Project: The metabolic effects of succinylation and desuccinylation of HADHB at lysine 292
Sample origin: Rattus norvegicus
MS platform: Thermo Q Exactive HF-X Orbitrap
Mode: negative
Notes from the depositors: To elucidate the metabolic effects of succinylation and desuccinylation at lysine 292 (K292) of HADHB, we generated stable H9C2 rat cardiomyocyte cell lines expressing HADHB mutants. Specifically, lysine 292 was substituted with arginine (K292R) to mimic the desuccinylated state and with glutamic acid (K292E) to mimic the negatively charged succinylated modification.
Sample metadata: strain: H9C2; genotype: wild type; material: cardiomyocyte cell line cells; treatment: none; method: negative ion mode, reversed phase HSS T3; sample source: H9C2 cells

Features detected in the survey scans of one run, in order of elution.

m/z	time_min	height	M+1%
490.7630	0.84	4.3e6	-
344.9020	0.84	4.2e6	-
228.9851	0.84	3.9e6	-
286.9443	0.84	3.8e6	-
376.8455	0.84	3.2e6	-
208.9821	0.84	3.1e6	-
288.9414	0.84	2.8e6	-
200.9722	0.84	2.7e6	-
454.8530	0.84	2.0e6	-
141.0092	0.84	1.9e6	-
382.8113	0.84	1.8e6	-
324.8998	0.84	1.5e6	-
320.8585	0.85	4.7e6	-
89.0164	0.85	3.8e6	-
126.9972	0.85	3.6e6	-
266.8939	0.85	3.0e6	-
324.8523	0.85	2.8e6	-
548.7228	0.85	2.6e6	-
380.8130	0.85	2.5e6	-
438.7721	0.85	2.5e6	-
606.6842	0.85	2.4e6	-
376.8247	0.85	2.0e6	-
440.7176	0.85	1.8e6	-
402.8625	0.85	1.7e6	-
218.1030	0.85	1.5e6	-
406.7636	0.86	5.0e6	-
187.0004	0.86	2.2e6	-
580.6432	0.86	2.1e6	-
288.8161	0.86	1.7e6	-
378.8185	0.86	1.7e6	-
424.7378	0.86	1.5e6	-
118.9632	0.86	1.5e6	-
524.6782	0.87	3.6e6	-
397.7300	0.87	2.9e6	-
556.5958	0.87	2.0e6	-
396.7299	0.87	1.9e6	-
450.7114	0.87	1.8e6	-
508.7172	0.87	1.8e6	-
401.8585	0.87	1.5e6	-
528.6544	0.89	6.5e6	-
530.6565	0.89	3.3e6	-
818.4567	0.89	3.1e6	-
508.6679	0.89	2.7e6	-
380.7392	0.89	2.5e6	-
573.6033	0.89	2.4e6	-
796.4148	0.89	2.3e6	-
546.6245	0.89	2.3e6	-
493.6528	0.89	1.9e6	-
498.6757	0.89	1.8e6	-
334.7950	0.89	1.8e6	-
516.6049	0.89	1.6e6	-
494.6506	0.89	1.3e6	-
406.7355	0.89	1.3e6	-
466.7179	0.90	5.8e6	-
600.6023	0.90	3.0e6	-
94.9331	0.90	2.5e6	-
543.6254	0.90	1.7e6	-
346.7273	0.90	1.7e6	-
357.8387	0.90	1.6e6	-
78.9607	0.90	1.4e6	-
514.6440	0.91	2.9e6	-
94.9172	0.91	2.5e6	-
369.7481	0.91	2.5e6	-
660.5490	0.91	2.0e6	-
468.7167	0.92	4.5e6	-
528.8827	0.92	2.2e6	-
526.8841	0.92	1.2e6	-
432.8048	0.94	3.7e6	-
338.9366	0.95	6.5e6	-
340.9350	0.95	4.0e6	-
396.8936	0.95	3.5e6	-
203.0201	0.95	2.6e6	-
121.0284	0.95	2.1e6	-
414.9611	0.95	1.9e6	-
128.0396	0.95	1.3e6	-
355.8417	0.95	1.2e6	-
417.1549	0.96	6.0e6	-
497.1727	0.96	6.0e6	-
255.2320	0.96	5.4e6	-
242.0793	0.96	4.9e6	-
161.0442	0.96	3.8e6	-
112.0506	0.96	3.6e6	-
183.9619	0.96	3.3e6	-
188.0201	0.96	3.2e6	-
79.9564	0.96	3.0e6	-
140.0106	0.96	2.8e6	-
171.1015	0.96	2.5e6	-
298.0493	0.96	1.9e6	-
141.9793	0.96	1.2e6	-
79.9546	0.96	1.2e6	-
297.8829	0.96	1.2e6	-
217.0487	0.97	4.4e6	-
280.0348	0.97	3.6e6	-
472.9658	0.97	3.6e6	-
174.0872	0.97	3.6e6	-
474.9652	0.97	3.0e6	-
131.0817	0.97	2.6e6	-
214.0473	0.97	2.4e6	-
220.0318	0.97	2.3e6	-
131.0339	0.97	2.3e6	-
